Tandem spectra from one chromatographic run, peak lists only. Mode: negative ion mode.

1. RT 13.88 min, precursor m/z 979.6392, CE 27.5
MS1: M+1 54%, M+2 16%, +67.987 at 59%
112.987[100.0]
91.973[21.2]
783.637[10.9]
626.485[7.0]
88.966[5.9]
90.105[5.5]

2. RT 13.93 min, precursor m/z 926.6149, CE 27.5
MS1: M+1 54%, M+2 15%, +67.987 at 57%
112.987[100.0]
91.974[24.8]
924.646[9.7]
190.015[7.7]
249.837[7.6]
162.948[7.1]
64.902[6.3]

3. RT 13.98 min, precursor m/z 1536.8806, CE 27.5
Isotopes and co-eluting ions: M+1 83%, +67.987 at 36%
1468.888[100.0]
306.083[63.3]
328.065[44.8]
1161.798[25.6]
958.723[11.9]
158.048[8.3]
1155.910[8.3]
262.093[7.3]
282.573[6.9]
785.807[6.9]
243.116[6.6]
218.068[6.1]
135.445[6.0]
120.297[5.8]

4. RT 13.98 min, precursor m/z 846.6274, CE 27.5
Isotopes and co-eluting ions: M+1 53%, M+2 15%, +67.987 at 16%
281.249[100.0]
295.264[50.3]
297.281[41.9]
786.632[28.1]
309.280[24.3]
91.978[21.6]
283.264[20.6]
91.972[11.8]
168.045[10.5]
126.109[10.2]
258.916[9.8]
718.583[9.6]
77.947[8.7]
164.871[8.6]

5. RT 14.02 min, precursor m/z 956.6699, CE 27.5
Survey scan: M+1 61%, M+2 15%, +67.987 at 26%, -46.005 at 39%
112.987[100.0]
91.974[51.2]
944.150[20.3]
788.707[19.9]
769.843[18.4]
151.002[16.6]
118.026[16.3]
177.890[15.1]
191.059[14.0]
66.975[13.3]

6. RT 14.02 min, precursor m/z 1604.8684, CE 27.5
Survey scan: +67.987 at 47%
1468.902[100.0]
306.084[65.7]
328.063[43.4]
1161.810[39.3]
1173.181[34.6]
816.293[29.8]
544.397[28.7]
422.225[28.2]
294.683[23.9]
325.217[23.9]
403.269[22.9]
239.403[22.7]
213.941[20.9]
258.118[20.9]
204.950[20.3]
120.707[14.5]

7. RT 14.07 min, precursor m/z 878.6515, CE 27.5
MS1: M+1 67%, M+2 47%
91.974[100.0]
507.293[25.6]
180.872[25.2]
459.455[25.0]
436.381[24.0]
349.949[23.2]
219.197[23.1]
89.025[23.1]
211.245[20.7]
95.030[20.5]

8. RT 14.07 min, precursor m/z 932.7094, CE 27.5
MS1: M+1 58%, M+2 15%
91.972[100.0]
89.025[90.0]
91.978[90.0]
436.379[62.9]
798.799[54.5]
686.246[54.1]
93.870[48.7]
102.139[41.7]

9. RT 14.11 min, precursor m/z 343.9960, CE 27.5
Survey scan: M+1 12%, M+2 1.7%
91.975[100.0]
300.005[75.0]
256.014[28.0]
343.995[26.0]
103.921[22.3]

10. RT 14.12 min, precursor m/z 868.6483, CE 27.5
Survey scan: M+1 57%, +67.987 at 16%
331.265[100.0]
305.249[17.4]
91.978[12.1]
91.973[12.0]
808.627[11.1]
494.368[10.1]
216.259[8.3]
198.153[8.3]
333.276[8.0]
242.130[7.6]

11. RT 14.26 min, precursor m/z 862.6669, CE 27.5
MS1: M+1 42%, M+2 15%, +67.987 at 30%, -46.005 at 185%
91.978[100.0]
119.037[51.8]
404.500[42.7]
248.120[39.4]
145.304[39.4]
81.537[37.7]
118.618[36.1]
63.121[29.3]

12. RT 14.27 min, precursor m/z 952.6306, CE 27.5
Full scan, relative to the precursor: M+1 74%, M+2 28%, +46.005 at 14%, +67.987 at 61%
112.987[100.0]
91.976[49.9]
359.913[11.8]
128.962[10.4]
602.104[10.4]
130.983[10.2]
132.134[9.1]

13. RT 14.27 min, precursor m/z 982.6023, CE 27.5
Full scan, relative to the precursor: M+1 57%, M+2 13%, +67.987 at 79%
112.987[100.0]
91.973[20.3]
91.979[14.0]
498.133[10.5]
876.377[9.4]
788.914[8.7]
81.869[8.4]
90.079[6.8]

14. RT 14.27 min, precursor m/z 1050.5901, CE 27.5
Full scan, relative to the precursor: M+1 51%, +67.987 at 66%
112.987[100.0]
91.977[45.6]
91.971[15.4]
574.744[12.7]
200.760[12.0]
456.732[11.3]
502.870[10.9]
383.909[10.6]
353.872[10.4]
103.895[9.8]
350.707[9.3]
104.015[8.9]

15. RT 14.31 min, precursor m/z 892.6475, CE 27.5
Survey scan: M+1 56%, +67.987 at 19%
327.233[100.0]
283.244[43.1]
91.977[38.8]
303.233[27.6]
522.396[22.6]
832.631[18.4]
405.218[15.2]
80.022[10.4]

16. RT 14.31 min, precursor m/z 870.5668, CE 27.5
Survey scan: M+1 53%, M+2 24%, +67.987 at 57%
91.975[100.0]
327.234[88.5]
810.667[64.1]
283.244[62.6]
492.347[34.7]
159.102[25.4]
553.681[24.2]
166.068[22.0]
168.044[21.8]
84.885[20.0]

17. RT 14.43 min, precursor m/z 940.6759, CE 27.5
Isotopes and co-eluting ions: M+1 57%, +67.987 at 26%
112.987[100.0]
91.975[48.1]
403.047[11.1]
696.925[10.5]
181.964[10.1]
512.539[10.0]
101.936[9.1]
75.912[9.0]

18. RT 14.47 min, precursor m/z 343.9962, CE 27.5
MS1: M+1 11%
300.005[100.0]
343.994[59.2]
91.976[43.3]
256.015[33.7]
272.748[28.5]

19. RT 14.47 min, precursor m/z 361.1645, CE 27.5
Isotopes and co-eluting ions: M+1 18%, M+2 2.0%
236.106[100.0]
221.155[60.2]
293.176[23.5]
91.973[10.2]
220.148[10.0]
91.978[8.6]
142.184[6.2]
71.014[5.9]
116.900[5.9]
243.181[5.5]
146.852[5.1]
283.988[5.0]
66.023[4.5]

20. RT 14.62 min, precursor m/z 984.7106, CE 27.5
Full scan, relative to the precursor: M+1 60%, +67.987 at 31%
303.233[100.0]
283.264[46.9]
91.973[14.7]
480.309[10.6]
766.545[7.0]
331.263[5.5]
259.243[4.9]
460.941[4.8]
112.987[4.5]
140.014[4.4]
598.128[4.4]
83.981[4.2]
141.138[3.8]
202.860[3.8]
169.989[3.7]

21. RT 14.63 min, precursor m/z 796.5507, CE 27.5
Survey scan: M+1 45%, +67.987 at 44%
281.249[100.0]
333.281[17.3]
91.974[14.4]
464.315[8.9]
305.247[5.5]
283.265[4.7]
146.045[4.4]
665.681[4.0]
397.816[3.9]
327.692[3.7]
226.937[3.6]
241.784[3.5]
197.034[3.3]
68.934[3.2]

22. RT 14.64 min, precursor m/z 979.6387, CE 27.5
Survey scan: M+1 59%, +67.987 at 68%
112.987[100.0]
91.975[56.6]
91.980[16.9]
933.376[12.8]
234.928[12.1]
534.991[11.6]
514.449[11.1]
195.792[10.9]
110.914[9.5]
153.061[9.5]

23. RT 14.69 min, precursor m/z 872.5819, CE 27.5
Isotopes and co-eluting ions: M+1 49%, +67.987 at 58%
327.233[100.0]
303.234[86.2]
91.975[72.2]
283.245[62.7]
307.265[53.1]
494.363[30.5]
804.591[26.0]
309.926[16.4]
112.074[16.3]
117.935[14.1]
157.928[13.9]
144.151[13.4]

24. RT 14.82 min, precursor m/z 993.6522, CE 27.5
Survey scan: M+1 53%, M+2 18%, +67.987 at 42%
112.987[100.0]
797.655[18.1]
91.977[6.2]
180.974[3.7]
168.045[2.8]
741.458[1.2]
319.029[1.0]

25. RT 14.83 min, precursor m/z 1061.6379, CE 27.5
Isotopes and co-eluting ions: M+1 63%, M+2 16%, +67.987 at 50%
112.987[100.0]
91.974[7.8]
180.974[7.7]
797.651[3.9]
248.960[2.8]
449.236[2.4]
294.202[2.3]
384.270[2.2]
637.823[2.1]
202.964[2.0]
284.793[2.0]
97.862[1.9]
290.987[1.9]
229.913[1.9]
359.146[1.9]
92.042[1.8]

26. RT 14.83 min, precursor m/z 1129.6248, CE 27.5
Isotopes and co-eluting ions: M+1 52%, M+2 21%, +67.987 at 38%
112.987[100.0]
91.976[21.4]
248.961[16.2]
180.974[16.1]
603.816[5.8]
158.163[5.3]
130.941[5.0]
291.174[5.0]

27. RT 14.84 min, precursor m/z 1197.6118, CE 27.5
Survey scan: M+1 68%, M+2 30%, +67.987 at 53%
112.987[100.0]
91.974[25.6]
392.881[20.3]
115.977[19.3]
788.049[16.9]

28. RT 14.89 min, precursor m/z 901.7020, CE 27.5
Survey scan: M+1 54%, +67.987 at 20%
89.025[100.0]
797.656[73.8]
91.976[24.0]
168.044[23.8]
78.960[8.1]
745.717[5.4]
117.906[5.2]
193.096[5.2]
164.956[4.9]
132.949[4.6]
64.909[4.5]

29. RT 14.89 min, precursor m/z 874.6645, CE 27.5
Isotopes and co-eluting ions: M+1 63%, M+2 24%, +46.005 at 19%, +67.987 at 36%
61.988[100.0]
797.653[18.3]
91.974[17.3]
168.044[7.5]
800.661[6.6]
756.447[5.8]
704.311[4.9]
74.092[4.2]

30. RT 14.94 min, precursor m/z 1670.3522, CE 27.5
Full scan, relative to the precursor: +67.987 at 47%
797.655[100.0]
798.658[79.8]
168.044[13.5]
797.497[1.7]
949.129[1.1]

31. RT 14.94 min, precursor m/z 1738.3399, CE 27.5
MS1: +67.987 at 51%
797.655[100.0]
798.660[52.6]
1059.296[5.3]
168.044[5.1]
1267.071[4.6]
496.015[4.4]
447.562[4.0]
472.618[4.0]
355.254[3.4]
331.897[3.4]
797.538[2.6]
128.677[2.0]

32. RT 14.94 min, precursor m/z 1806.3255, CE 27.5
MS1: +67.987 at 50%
797.656[100.0]
798.660[58.7]
1798.048[10.4]
658.697[8.0]
168.044[7.8]
311.206[7.2]
149.863[5.1]
124.442[4.8]

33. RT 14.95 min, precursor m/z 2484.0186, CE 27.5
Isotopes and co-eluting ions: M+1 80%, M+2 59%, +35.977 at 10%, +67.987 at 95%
797.655[100.0]
798.667[8.6]
797.960[4.6]
467.812[4.5]
422.146[3.7]
200.616[3.5]
240.406[3.3]
184.132[3.2]
202.570[3.2]

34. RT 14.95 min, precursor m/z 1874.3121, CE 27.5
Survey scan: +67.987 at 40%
797.654[100.0]
798.659[27.3]
1378.087[20.7]
180.974[18.4]
636.735[16.7]
440.328[16.7]
298.358[16.1]
220.358[14.3]
173.069[12.2]
193.160[11.9]
248.362[11.8]

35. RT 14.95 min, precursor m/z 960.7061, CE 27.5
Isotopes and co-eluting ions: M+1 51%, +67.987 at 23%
279.233[100.0]
91.973[64.3]
283.264[25.1]
91.979[25.0]
742.542[15.2]
890.731[10.4]
201.177[9.9]
138.989[9.4]
626.438[9.2]
220.948[8.8]
220.141[8.6]
190.225[8.1]
94.917[7.9]

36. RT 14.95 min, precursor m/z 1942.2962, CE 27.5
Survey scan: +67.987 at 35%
797.662[100.0]
798.655[74.7]
248.961[70.7]
706.894[47.8]
636.250[46.1]
817.581[45.9]
180.975[45.5]
213.416[34.9]
186.353[31.5]
145.215[30.2]
147.287[29.7]
163.904[28.1]
133.774[23.0]

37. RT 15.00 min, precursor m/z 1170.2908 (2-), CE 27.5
1528.648[100.0]
1634.199[96.4]
1348.885[90.7]
797.663[80.9]
407.625[78.1]
1440.331[74.6]
668.114[65.1]
396.127[59.1]
164.525[43.5]
161.397[43.1]

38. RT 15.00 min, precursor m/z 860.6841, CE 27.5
309.280[100.0]
283.264[35.9]
800.664[28.4]
168.044[14.2]
281.249[4.6]
78.959[4.4]
508.342[3.3]
169.047[3.1]
91.974[2.4]
799.662[2.1]
224.069[2.1]
798.657[1.9]
88.967[1.5]
255.233[1.4]
170.049[1.3]
283.233[1.2]
337.314[1.1]
311.296[1.1]

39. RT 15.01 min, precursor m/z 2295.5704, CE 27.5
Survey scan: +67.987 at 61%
1482.904[100.0]
1483.924[43.2]
306.082[39.0]
588.487[20.0]
485.120[16.9]
334.127[16.5]
243.181[15.5]
298.203[14.2]
189.710[12.9]

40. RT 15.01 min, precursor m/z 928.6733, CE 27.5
112.987[100.0]
91.975[26.9]
800.657[7.1]
348.391[7.0]
294.320[5.9]
100.976[5.0]

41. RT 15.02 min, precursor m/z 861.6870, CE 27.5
309.280[100.0]
310.284[79.2]
283.265[43.6]
284.268[22.7]
801.654[18.6]
91.974[13.5]
168.044[7.6]
281.248[4.7]
309.317[3.5]
509.346[3.3]
224.070[3.3]
91.980[3.0]
282.250[2.9]
78.959[2.5]
799.655[2.2]
61.988[2.0]
100.091[1.7]
421.874[1.6]

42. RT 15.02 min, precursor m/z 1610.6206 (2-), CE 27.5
1482.906[100.0]
797.652[71.0]
1483.923[65.1]
730.580[45.0]
760.245[33.8]
969.048[33.3]
280.676[24.6]
287.382[23.1]
281.247[22.3]

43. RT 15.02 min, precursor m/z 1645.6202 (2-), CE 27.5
797.661[100.0]
798.662[42.5]
1483.895[38.3]
772.640[38.1]
1482.899[35.9]
2291.709[33.4]
771.636[29.5]
1484.927[24.1]
1625.160[21.6]
986.443[20.2]
607.916[18.2]
266.578[15.6]

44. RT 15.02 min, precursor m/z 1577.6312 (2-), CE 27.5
797.659[100.0]
798.661[67.7]
1482.913[56.4]
1483.922[47.5]
1735.179[31.3]
2426.171[27.6]
1437.134[24.4]
766.755[22.2]
306.081[18.3]
447.421[18.2]
368.439[16.1]
346.888[15.3]

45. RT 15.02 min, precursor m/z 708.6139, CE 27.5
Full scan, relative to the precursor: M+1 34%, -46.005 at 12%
91.977[100.0]
89.025[58.5]
91.972[41.6]
289.185[38.4]
233.877[34.7]
147.098[34.4]
233.214[31.7]
430.112[31.0]
290.041[30.3]
311.913[28.3]
61.011[23.0]

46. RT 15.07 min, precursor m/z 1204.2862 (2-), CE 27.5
2216.385[100.0]
2104.022[98.5]
1858.908[81.8]
2215.540[75.9]
420.336[61.5]

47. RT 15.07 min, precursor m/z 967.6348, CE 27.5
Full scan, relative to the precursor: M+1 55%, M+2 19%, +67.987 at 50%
112.987[100.0]
771.641[15.4]
91.977[13.4]
743.147[4.0]
320.168[3.8]

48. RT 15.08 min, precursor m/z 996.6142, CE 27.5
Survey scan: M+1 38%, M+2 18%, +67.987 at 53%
112.987[100.0]
91.978[31.4]
91.972[18.2]
964.293[12.4]
123.952[10.9]
366.995[10.6]

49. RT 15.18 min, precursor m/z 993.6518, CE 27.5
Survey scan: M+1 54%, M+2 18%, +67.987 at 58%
112.987[100.0]
91.974[17.5]
797.654[15.7]
505.674[5.1]
180.974[4.9]
204.759[4.1]
310.373[4.1]

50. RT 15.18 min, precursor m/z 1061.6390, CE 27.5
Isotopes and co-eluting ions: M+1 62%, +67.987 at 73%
112.987[100.0]
91.977[46.3]
180.975[11.0]
545.010[10.0]
171.075[9.6]
695.633[8.8]
439.784[8.4]
111.929[8.1]

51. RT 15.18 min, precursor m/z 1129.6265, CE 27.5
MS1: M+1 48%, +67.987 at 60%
112.987[100.0]
91.973[29.7]
91.979[20.6]
180.975[17.5]
248.961[15.6]
940.667[13.1]
243.244[12.6]
494.341[11.4]
367.696[11.3]
195.140[10.8]
387.159[10.7]
154.072[10.7]

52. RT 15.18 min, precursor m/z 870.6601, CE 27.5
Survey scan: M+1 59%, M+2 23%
361.313[100.0]
279.234[69.4]
91.978[40.4]
91.972[36.8]
529.842[22.0]
214.895[21.0]
161.189[18.2]
178.987[16.4]

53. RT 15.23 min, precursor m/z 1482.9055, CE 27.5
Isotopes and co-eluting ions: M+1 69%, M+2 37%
306.086[100.0]
1482.886[80.3]
1239.451[62.6]
350.232[60.4]
245.092[48.5]
545.434[48.5]
158.047[44.0]
351.307[42.5]
244.231[38.9]
213.135[38.4]

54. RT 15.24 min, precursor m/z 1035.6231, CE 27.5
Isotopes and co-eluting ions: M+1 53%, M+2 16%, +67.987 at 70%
112.987[100.0]
91.977[23.8]
180.974[7.2]
1002.892[5.2]
539.206[5.1]
82.029[3.8]

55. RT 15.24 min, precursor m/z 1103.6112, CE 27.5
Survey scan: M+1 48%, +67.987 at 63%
236.106[100.0]
112.987[90.7]
221.155[74.9]
293.176[33.3]
91.977[27.1]
180.974[23.0]
237.110[15.7]
248.961[14.0]
222.159[12.8]
220.147[10.2]
666.474[8.4]
294.182[7.8]
373.345[7.7]
551.642[7.3]
206.836[6.2]
220.766[5.7]

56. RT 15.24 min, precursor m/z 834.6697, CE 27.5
283.265[100.0]
774.641[15.3]
91.977[8.5]
168.044[7.6]
255.233[4.9]
283.232[3.3]
78.959[2.9]
508.338[2.8]
283.297[2.4]
773.641[1.8]
311.296[1.7]
494.366[1.7]
395.948[1.6]
287.760[1.4]

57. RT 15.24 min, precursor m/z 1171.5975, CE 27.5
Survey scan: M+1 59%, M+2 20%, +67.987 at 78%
112.987[100.0]
91.978[46.3]
248.962[33.6]
750.020[19.1]
650.577[17.5]
210.110[15.9]

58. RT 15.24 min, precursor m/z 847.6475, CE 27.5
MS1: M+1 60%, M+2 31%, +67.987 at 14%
91.977[100.0]
797.655[40.4]
468.415[32.0]
86.546[26.8]
149.476[23.9]

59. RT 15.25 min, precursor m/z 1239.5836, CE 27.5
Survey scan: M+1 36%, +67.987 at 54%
91.974[100.0]
112.987[53.3]
248.961[29.0]
998.229[21.2]
235.742[20.5]
1224.387[19.7]
180.975[19.5]
158.018[18.2]
720.744[16.5]
504.881[16.2]
325.036[15.6]
407.135[14.8]
121.091[14.4]

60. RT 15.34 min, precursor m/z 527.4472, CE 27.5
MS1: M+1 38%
527.447[100.0]
91.977[1.5]
524.683[1.1]
307.174[1.0]
91.972[0.9]
286.979[0.8]
138.182[0.8]
68.017[0.8]
69.974[0.7]

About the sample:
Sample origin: Mus musculus
Mass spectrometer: Thermo Q Exactive Orbitrap
Study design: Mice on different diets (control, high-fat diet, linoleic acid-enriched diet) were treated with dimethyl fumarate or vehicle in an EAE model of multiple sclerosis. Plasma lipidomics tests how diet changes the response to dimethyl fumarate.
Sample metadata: material: blood plasma; treatment: vehicle; medium: linoleic acid-enriched diet; diet: LA; chromatography: Reversed phase; Thermo Acclaim C30 (150 x 2.1mm,3um)
Title: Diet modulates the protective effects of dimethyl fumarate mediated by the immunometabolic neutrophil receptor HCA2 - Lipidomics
